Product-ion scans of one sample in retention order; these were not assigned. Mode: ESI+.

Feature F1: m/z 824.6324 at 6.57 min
mz,intensity
184.073,34
185.076,6
186.076,2
264.271,2
478.327,1
502.319,1
552.347,1
579.528,1
601.519,16
623.564,3
625.516,8
737.579,1
742.575,100
745.599,6
756.544,1
766.575,49
785.578,1
785.607,4
803.517,2
803.564,2
803.602,8
821.997,2

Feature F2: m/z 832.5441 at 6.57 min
mz,intensity
146.981,4
184.073,22
478.330,5
576.297,3
625.525,5
627.536,7
649.516,58
742.573,17
766.575,26
772.509,8
773.510,65
773.585,5
774.590,40
824.607,100
829.952,5

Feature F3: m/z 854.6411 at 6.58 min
mz,intensity
184.073,4
478.329,1
627.531,1
649.516,12
766.571,1
772.516,2
773.510,13
774.592,6
796.584,21
824.607,3
832.187,3
832.581,100

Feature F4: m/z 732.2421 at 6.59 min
mz,intensity
184.072,100
185.074,8
591.524,6

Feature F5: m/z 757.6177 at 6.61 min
mz,intensity
146.982,4
184.073,48
441.237,1
551.505,6
552.509,5
573.485,13
574.490,11
615.529,1
616.530,1
697.475,26
698.483,20
744.589,4
754.162,1
755.149,1
755.223,1
757.618,100

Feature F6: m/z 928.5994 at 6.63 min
mz,intensity
184.073,27
734.570,24
834.603,100
928.597,8

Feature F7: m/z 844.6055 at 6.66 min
mz,intensity
184.073,21
764.587,1
786.598,3
790.566,1
798.541,3
798.600,32
822.467,1
822.603,100
844.607,35

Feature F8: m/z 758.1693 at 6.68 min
mz,intensity
184.074,94
589.519,100
730.542,75
756.168,2

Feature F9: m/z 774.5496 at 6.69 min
mz,intensity
184.074,20
185.077,7
186.078,5
198.089,1
385.275,4
390.278,2
762.596,3
763.595,100
766.590,1
774.540,6

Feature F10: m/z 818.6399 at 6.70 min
mz,intensity
184.074,13
760.586,100
763.596,4
774.590,4
818.633,23

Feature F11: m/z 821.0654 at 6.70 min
mz,intensity
184.074,20
185.076,1
760.587,100
761.594,4
762.595,34
782.570,4
783.577,3
818.629,16

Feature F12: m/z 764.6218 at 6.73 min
mz,intensity
184.073,43
185.076,16
186.077,17
187.080,4
266.287,2
313.276,2
337.273,49
364.261,16
460.284,2
559.507,10
579.535,89
682.523,2
700.525,100
762.135,2

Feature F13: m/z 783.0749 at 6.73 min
mz,intensity
146.982,9
184.073,37
577.520,17
578.520,4
579.535,28
599.500,48
600.505,9
700.529,8
723.494,63
724.498,16
764.597,100
780.095,4

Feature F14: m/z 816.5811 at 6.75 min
mz,intensity
184.074,82
504.341,2
522.352,3
603.535,1
633.526,3
757.516,9
758.572,16
786.601,100
816.592,58

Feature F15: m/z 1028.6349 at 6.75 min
mz,intensity
184.073,8
633.527,2
757.516,5
758.568,6
786.600,10
816.592,25
834.601,100
1028.629,32

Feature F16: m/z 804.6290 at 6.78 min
mz,intensity
184.073,11
264.269,4
506.362,1
606.562,2
621.491,1
624.571,7
642.587,2
745.487,1
748.585,100
786.627,16
804.632,20

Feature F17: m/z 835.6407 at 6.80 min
mz,intensity
184.074,100
185.077,12
651.523,4
652.527,4
775.516,3
776.522,4
832.965,6

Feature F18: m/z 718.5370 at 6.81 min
mz,intensity
184.073,11
265.253,1
577.518,100
718.547,72

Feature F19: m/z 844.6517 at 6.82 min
mz,intensity
184.073,24
786.600,100
810.598,9
844.653,17

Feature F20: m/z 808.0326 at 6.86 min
mz,intensity
184.072,11
185.076,3
186.078,3
603.533,1
625.516,3
749.505,3
786.601,3
787.605,2
788.105,2
789.609,6
790.613,100

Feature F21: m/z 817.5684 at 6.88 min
mz,intensity
184.073,4
502.331,3
506.361,4
526.328,3
603.542,2
604.537,5
625.519,4
626.518,19
749.510,2
750.513,22
759.571,1
808.584,3
809.587,100

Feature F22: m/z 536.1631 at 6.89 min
mz,intensity
73.047,3
147.066,10
149.045,16
207.029,2
221.088,3
239.099,3
265.021,4
281.049,38
283.031,5
297.060,3
297.074,3
299.062,90
326.971,4
341.025,3
344.978,21
359.032,18
398.996,2
415.039,29
503.109,35
503.144,1
519.142,28
536.161,100

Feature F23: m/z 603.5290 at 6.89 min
mz,intensity
149.046,3
149.139,1
151.150,1
167.055,2
223.064,2
239.097,3
281.045,2
283.032,3
299.062,44
339.093,1
344.972,7
359.031,6
415.024,5
415.041,9
476.298,1
503.100,17
519.100,3
519.130,10
534.496,1
536.166,46
601.592,3
603.533,100

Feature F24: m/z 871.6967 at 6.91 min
mz,intensity
86.098,1
184.073,11
185.076,2
502.327,2
506.360,2
603.537,2
788.608,2
800.617,4
805.573,15
806.078,1
811.040,1
812.615,9
813.618,100
824.551,2
871.685,74

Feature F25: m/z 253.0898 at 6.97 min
mz,intensity
59.063,46
88.939,3
116.969,40
134.978,3
152.990,2
195.036,100
253.090,5

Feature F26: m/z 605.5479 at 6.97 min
mz,intensity
192.897,1
195.035,43
217.018,7
253.090,1
265.255,2
268.952,3
295.003,1
310.995,5
329.009,13
353.042,4
369.894,1
371.054,100
411.049,6
565.085,5
605.550,85

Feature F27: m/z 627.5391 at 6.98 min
mz,intensity
195.036,8
217.019,6
239.002,2
268.953,2
310.995,2
329.008,5
341.305,8
353.047,2
371.054,36
393.034,1
411.051,6
565.079,2
603.633,1
605.070,2
605.548,100
627.535,66

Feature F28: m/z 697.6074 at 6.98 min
mz,intensity
59.064,15
195.038,1
217.017,1
239.000,2
311.006,1
329.004,1
341.304,6
371.056,12
393.035,1
395.317,1
411.025,1
411.050,2
433.028,1
565.083,1
582.543,3
605.064,1
605.422,1
605.546,35
609.039,1
627.307,1
627.533,63
697.608,100

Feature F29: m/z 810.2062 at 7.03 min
mz,intensity
184.074,84
195.037,4
237.083,6
431.379,3
616.176,93
626.521,2
627.520,3
750.511,3
751.516,4
808.035,5
810.205,100

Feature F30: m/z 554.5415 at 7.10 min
mz,intensity
252.269,3
253.273,3
254.276,1
264.269,19
265.272,32
266.276,17
282.280,3
283.283,4
284.287,3
504.518,1
506.518,2
518.521,9
534.525,3
536.531,100
554.542,16

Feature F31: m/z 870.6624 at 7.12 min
mz,intensity
184.073,3
653.548,2
675.526,28
785.586,1
799.522,26
800.616,9
812.613,20
836.610,19
855.876,1
858.597,100
870.663,6

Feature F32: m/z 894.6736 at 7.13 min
mz,intensity
184.074,16
653.528,2
653.554,2
675.533,23
785.587,3
799.519,16
799.565,1
800.611,8
810.048,2
812.618,42
836.616,95
858.599,100
870.574,5
870.663,11
894.672,21

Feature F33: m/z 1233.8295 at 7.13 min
mz,intensity
184.073,7
675.532,8
675.570,1
726.518,1
784.580,1
785.582,1
799.526,10
800.617,4
812.613,19
833.958,1
836.617,74
855.882,1
858.595,35
870.577,1
870.615,1
870.665,4
894.587,1
894.609,1
894.671,10
894.717,1
1233.832,100

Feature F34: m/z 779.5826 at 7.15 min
mz,intensity
184.075,2
294.315,1
307.297,1
385.275,45
386.280,1
387.280,1
389.306,2
390.275,1
390.310,4
391.279,1
392.292,17
466.323,1
508.281,2
635.541,10
637.556,4
638.559,43
758.553,1
762.605,14
776.559,100
779.577,74

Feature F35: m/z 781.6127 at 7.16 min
mz,intensity
385.274,9
389.309,3
390.308,3
391.287,2
392.291,4
478.329,2
492.346,34
493.352,2
506.358,3
579.535,8
598.552,9
635.536,4
637.555,4
638.560,66
640.568,8
722.479,3
722.547,14
741.472,2
762.603,8
776.559,41
779.578,99
781.616,100

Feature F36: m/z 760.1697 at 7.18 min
mz,intensity
177.162,2
184.074,42
185.077,3
189.162,2
259.223,1
264.261,1
269.224,1
269.238,1
285.231,2
287.238,7
287.292,1
337.260,3
337.279,10
343.313,1
355.264,1
359.259,1
361.276,2
549.472,4
623.501,4
623.555,3
641.513,100
641.634,2

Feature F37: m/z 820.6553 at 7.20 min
mz,intensity
184.074,13
602.520,2
726.512,3
762.602,100
785.589,15
820.645,33

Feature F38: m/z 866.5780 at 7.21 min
mz,intensity
184.074,11
617.551,2
639.532,6
725.519,2
762.603,5
763.524,7
763.604,2
764.605,17
784.585,9
808.587,3
822.625,100
866.588,13

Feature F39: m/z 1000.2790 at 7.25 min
mz,intensity
355.070,2
357.069,1
361.275,5
371.102,2
373.099,1
387.289,5
392.293,2
418.309,3
445.118,1
514.408,2
579.536,18
637.555,71
720.558,8
778.574,100
778.653,25
965.259,2
1000.291,15

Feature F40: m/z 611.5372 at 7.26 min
mz,intensity
59.063,20
69.035,9
135.117,3
143.024,3
307.288,4
307.307,10
314.263,9
329.215,47
515.399,35
515.419,46
576.506,12
609.616,9
611.539,100

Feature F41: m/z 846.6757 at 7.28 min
mz,intensity
184.074,23
628.536,2
752.528,3
788.615,100
811.591,2
811.664,13

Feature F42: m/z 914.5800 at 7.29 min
mz,intensity
184.073,11
195.035,5
579.533,16
720.553,11
788.616,100
811.670,1
846.663,21
914.580,23

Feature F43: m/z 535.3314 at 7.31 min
mz,intensity
147.118,2
195.037,53
235.051,4
264.268,3
265.274,2
268.955,1
273.102,1
291.115,4
310.995,1
329.008,1
329.166,2
363.165,1
371.057,11
385.230,1
389.064,3
441.284,1
475.299,1
479.275,1
517.510,1
533.637,1
535.333,100

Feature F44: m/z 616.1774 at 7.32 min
mz,intensity
223.053,2
225.059,1
272.210,1
273.211,2
279.113,3
280.119,4
281.120,3
282.124,2
298.127,1
335.182,2
336.180,2
337.182,3
338.189,1
498.151,2
552.257,1
557.165,11
573.488,1
579.536,20
599.509,2
607.322,3
608.325,76
616.178,100

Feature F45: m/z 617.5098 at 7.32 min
mz,intensity
272.219,2
273.212,2
280.121,8
281.119,4
282.123,2
336.183,3
337.181,4
338.186,3
344.094,2
419.177,2
496.199,2
498.152,9
535.333,6
552.272,4
557.161,51
558.166,7
579.535,28
599.506,8
607.324,5
608.325,100
615.214,3
617.514,47

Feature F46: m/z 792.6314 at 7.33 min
mz,intensity
184.073,7
185.077,2
186.078,2
330.281,1
337.276,3
418.307,2
611.617,1
613.557,100
728.560,3
737.535,1
754.576,72
754.657,2
792.629,56

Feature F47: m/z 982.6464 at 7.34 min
mz,intensity
184.073,19
650.593,1
774.587,3
779.550,1
780.658,2
788.619,85
833.649,9
838.633,100
982.649,29

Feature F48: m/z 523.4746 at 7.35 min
mz,intensity
57.073,2
71.089,1
182.841,2
184.853,6
192.898,3
195.036,95
211.222,1
239.236,3
252.957,3
268.951,8
269.004,2
286.965,2
295.002,3
310.995,11
329.010,28
353.047,7
355.068,2
371.055,100
371.239,3
371.310,2
521.828,2
523.470,71

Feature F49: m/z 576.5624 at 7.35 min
mz,intensity
89.063,1
182.835,1
192.901,1
193.018,1
195.037,40
195.122,11
236.236,2
239.239,1
252.943,1
264.272,12
268.949,5
277.210,1
310.995,12
329.011,12
353.040,1
353.059,3
371.054,71
371.252,2
523.295,4
523.471,100
523.599,17
576.561,45

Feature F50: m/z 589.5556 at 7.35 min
mz,intensity
195.037,17
195.123,13
201.043,7
264.268,18
268.950,5
282.276,2
295.008,2
310.997,5
329.006,16
353.047,6
371.054,54
377.319,7
395.063,4
523.472,85
523.588,2
523.601,6
523.624,4
559.380,6
576.406,12
576.426,5
576.560,59
589.551,100

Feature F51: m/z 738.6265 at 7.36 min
mz,intensity
264.269,2
523.465,1
576.549,1
589.555,100
730.576,63
738.622,11

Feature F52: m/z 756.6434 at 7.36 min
mz,intensity
184.072,2
236.239,2
252.267,1
264.269,9
282.285,1
306.281,2
523.474,2
558.565,4
560.571,1
576.567,7
576.592,2
589.503,1
589.555,100
589.613,1
594.589,2
614.553,2
615.567,27
730.574,70
738.542,2
738.626,42
738.680,2

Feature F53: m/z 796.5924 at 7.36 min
mz,intensity
184.073,97
264.268,8
558.560,4
576.571,13
589.556,78
613.562,6
614.564,5
615.565,59
655.566,100
730.575,60
737.534,4
737.568,8
738.624,55
756.581,85
794.106,4

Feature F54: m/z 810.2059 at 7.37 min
mz,intensity
146.981,1
184.073,8
557.161,2
605.551,2
616.176,87
624.568,2
627.531,9
655.567,1
748.562,3
751.524,13
796.618,8
807.629,19
810.206,100

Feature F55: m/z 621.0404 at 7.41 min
mz,intensity
215.143,2
217.018,3
223.052,5
232.984,2
250.994,2
269.004,2
271.207,5
279.116,15
297.128,3
324.907,3
335.178,9
342.918,4
343.088,2
360.931,3
411.048,2
427.012,19
445.022,26
493.196,2
549.255,3
603.029,22
605.317,100
621.040,46

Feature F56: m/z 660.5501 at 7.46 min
mz,intensity
195.034,7
271.242,8
285.243,7
311.259,18
313.275,17
329.007,7
337.273,89
339.290,14
363.289,25
371.055,37
387.310,7
389.308,5
483.392,7
549.488,40
551.486,6
584.470,16
584.521,10
584.569,6
625.469,14
625.525,43
643.530,57
660.557,100

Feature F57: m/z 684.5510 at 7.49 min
mz,intensity
217.018,100
269.230,1
282.281,1
311.237,3
313.272,4
337.276,13
339.288,28
341.305,4
361.272,2
363.287,1
383.313,4
385.275,5
387.285,1
411.047,25
411.349,1
616.177,1
649.519,5
649.574,22
666.632,7
667.529,9
667.610,1
684.557,44

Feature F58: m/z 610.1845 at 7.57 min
mz,intensity
221.086,1
239.094,2
239.237,2
245.228,2
257.247,1
263.238,5
266.999,1
281.050,2
285.010,2
299.061,2
311.259,3
313.274,71
337.274,63
339.290,5
355.069,16
400.985,1
415.037,1
427.361,2
483.385,36
575.502,100
593.513,8
610.182,36

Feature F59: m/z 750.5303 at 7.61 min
mz,intensity
88.078,1
184.074,22
185.076,2
439.202,2
495.266,3
551.327,5
607.390,7
643.516,1
650.580,2
660.557,1
663.455,23
665.513,2
680.471,1
685.435,49
685.614,1
748.503,1
748.619,100
750.524,39

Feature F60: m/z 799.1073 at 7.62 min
mz,intensity
184.073,5
217.018,20
393.036,1
411.046,35
587.053,9
605.072,14
663.451,2
762.600,100
780.678,1
781.082,5
799.104,6

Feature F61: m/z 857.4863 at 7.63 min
mz,intensity
184.072,1
195.036,65
217.017,12
239.000,1
393.034,1
411.047,24
587.055,11
603.023,1
605.027,1
605.074,10
663.083,1
754.554,2
762.599,36
780.657,1
781.082,5
798.633,10
799.069,2
799.106,4
799.657,1
854.789,1
857.483,100

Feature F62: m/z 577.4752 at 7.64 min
mz,intensity
149.097,3
163.112,6
165.091,27
176.085,2
177.092,4
191.108,3
195.039,4
205.122,5
219.140,4
229.160,1
233.159,2
302.217,2
303.230,2
329.012,2
331.263,1
359.299,2
371.054,8
373.307,2
429.188,1
429.314,5
429.373,100
577.481,69

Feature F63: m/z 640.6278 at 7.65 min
mz,intensity
245.227,1
247.244,1
263.236,3
265.251,2
337.274,51
339.290,60
601.519,100
604.597,2
605.533,1
619.529,21
622.608,4
634.548,1
636.555,41
640.624,14

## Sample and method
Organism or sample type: Mus musculus
Time: 10.4 months of age
Treatment: control diet (maternal)
Material: plasma
Method: QTOF positive mode
Title: Metabolomics Workbench ST000779 - GNPS - Lipidomics pilot project for mice exposure to bisphenol A and high fat diets
